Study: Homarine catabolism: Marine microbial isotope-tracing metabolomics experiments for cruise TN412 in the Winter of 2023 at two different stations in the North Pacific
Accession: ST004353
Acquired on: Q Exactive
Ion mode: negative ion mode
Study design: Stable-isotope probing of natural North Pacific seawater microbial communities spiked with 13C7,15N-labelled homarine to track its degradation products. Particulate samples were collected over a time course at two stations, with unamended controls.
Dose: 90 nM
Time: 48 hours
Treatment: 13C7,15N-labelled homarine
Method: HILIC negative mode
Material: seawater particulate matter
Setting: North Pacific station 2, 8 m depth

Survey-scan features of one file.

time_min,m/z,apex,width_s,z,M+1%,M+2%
22.44,174.041,5.1e4,32,-,-,-
22.46,263.912,4.6e4,10,-,-,-
22.48,137.940,2.2e5,36,-,-,-
22.48,186.933,5.9e4,34,-,-,-
22.49,61.001,4.0e5,44,-,-,-
22.49,61.027,6.8e4,31,-,-,-
22.49,226.073,6.6e4,20,-,-,-
22.49,170.047,5.1e4,21,-,-,-
22.49,157.011,4.5e4,12,-,-,-
22.51,280.906,5.7e4,11,-,-,-
22.54,107.037,8.3e4,8,-,-,-
22.54,203.929,5.1e4,14,-,-,-
22.54,111.936,4.7e4,48,-,-,-
22.54,107.060,4.4e4,16,-,-,-
22.57,186.067,4.4e4,34,-,-,-
22.60,211.073,4.3e4,10,-,-,-
22.62,137.071,5.6e4,63,-,-,-
22.62,110.071,4.3e4,13,-,-,-
22.66,61.017,3.4e5,6,-,-,-
22.66,109.941,1.1e5,53,-,-,-
22.66,61.037,4.5e4,10,-,-,-
22.68,246.100,4.9e4,17,-,-,-
22.68,121.059,4.7e4,20,-,-,-
22.69,117.020,1.3e5,12,-,-,-
22.69,124.059,4.7e4,8,-,-,-
22.72,61.002,1.9e5,6,-,-,-
22.74,61.036,7.1e4,18,-,-,-
22.74,132.039,5.2e4,29,-,-,-
22.77,61.017,3.6e5,4,-,-,-
22.82,263.912,4.9e4,6,-,-,-
22.82,146.046,4.4e4,14,-,-,-
22.88,61.027,5.7e4,27,-,-,-
22.88,211.912,4.3e4,15,-,-,-
22.89,61.017,2.8e5,12,-,-,-
22.91,64.018,4.3e4,7,-,-,-
23.00,174.042,5.2e4,8,-,-,-
23.02,76.990,4.6e5,92,-,-,-
23.02,80.000,5.0e4,18,-,-,-
23.03,174.974,4.6e4,7,-,-,-
23.03,229.084,4.2e4,32,-,-,-
23.05,222.930,8.9e4,56,-,-,-
23.06,84.020,8.8e4,3,-,-,-
23.10,133.984,1.9e5,96,-,-,-
23.11,121.059,4.2e4,23,-,-,-
23.13,78.958,4.2e4,9,-,-,-
23.14,206.952,2.2e5,129,-,-,-
23.14,190.974,2.1e5,232,-,-,-
23.14,225.089,4.8e4,9,-,-,-
23.16,117.020,1.6e5,7,-,-,-
23.16,137.046,1.5e5,6,-,-,-
23.16,191.975,8.8e4,50,-,-,-
23.16,162.959,8.2e4,6,-,-,-
23.16,170.047,5.9e4,30,-,-,-
23.16,64.005,4.7e4,18,-,-,-
23.16,61.988,4.4e4,10,-,-,-
23.17,160.062,1.1e5,33,-,-,-
23.17,219.088,7.3e4,5,-,-,-
23.17,199.073,4.9e4,9,-,-,-
23.20,192.972,8.8e4,100,-,-,-
23.23,117.019,1.1e5,8,-,-,-
23.23,221.068,1.0e5,13,-,-,-
23.23,144.019,7.3e4,65,-,-,-
23.23,244.084,6.6e4,45,-,-,-
23.23,61.027,5.7e4,17,-,-,-
23.23,186.067,5.6e4,19,-,-,-
23.23,188.094,4.7e4,8,-,-,-
23.23,255.233,4.5e4,22,-,-,-
23.25,174.941,7.6e4,78,-,-,-
23.25,93.019,4.6e4,16,-,-,-
23.27,122.967,9.1e4,10,-,-,-
23.31,235.083,5.1e4,21,-,-,-
23.31,126.038,4.6e4,22,-,-,-
23.33,134.981,2.2e5,101,-,-,-
23.33,61.001,1.5e5,8,-,-,-
23.34,96.008,3.4e5,19,-,-,-
23.34,190.918,7.4e4,64,-,-,-
23.34,166.952,4.9e4,51,-,-,-
23.36,213.074,1.1e5,9,-,-,-
23.37,261.913,5.1e4,13,-,-,-
23.39,75.993,4.6e5,197,-,-,-
23.42,114.019,2.3e5,22,-,-,-
23.42,126.030,1.8e5,29,-,-,-
23.42,117.020,1.7e5,10,-,-,-
23.42,115.014,1.6e5,36,-,-,-
23.42,100.039,1.5e5,27,-,-,-
23.42,132.019,1.5e5,25,-,-,-
23.42,151.062,1.3e5,25,-,-,-
23.42,94.040,1.2e5,19,-,-,-
23.42,149.054,9.1e4,12,-,-,-
23.42,116.034,8.0e4,30,-,-,-
23.42,64.018,5.6e4,17,-,-,-
23.42,174.030,5.5e4,20,-,-,-
23.42,151.025,5.1e4,13,-,-,-
23.42,246.100,5.0e4,29,-,-,-
23.44,80.000,4.9e4,18,-,-,-
23.45,103.029,4.5e4,19,-,-,-
23.45,117.091,4.5e4,38,-,-,-
23.47,195.088,5.7e4,35,-,-,-
23.48,61.036,8.4e4,84,-,-,-
23.48,208.950,7.4e4,71,-,-,-
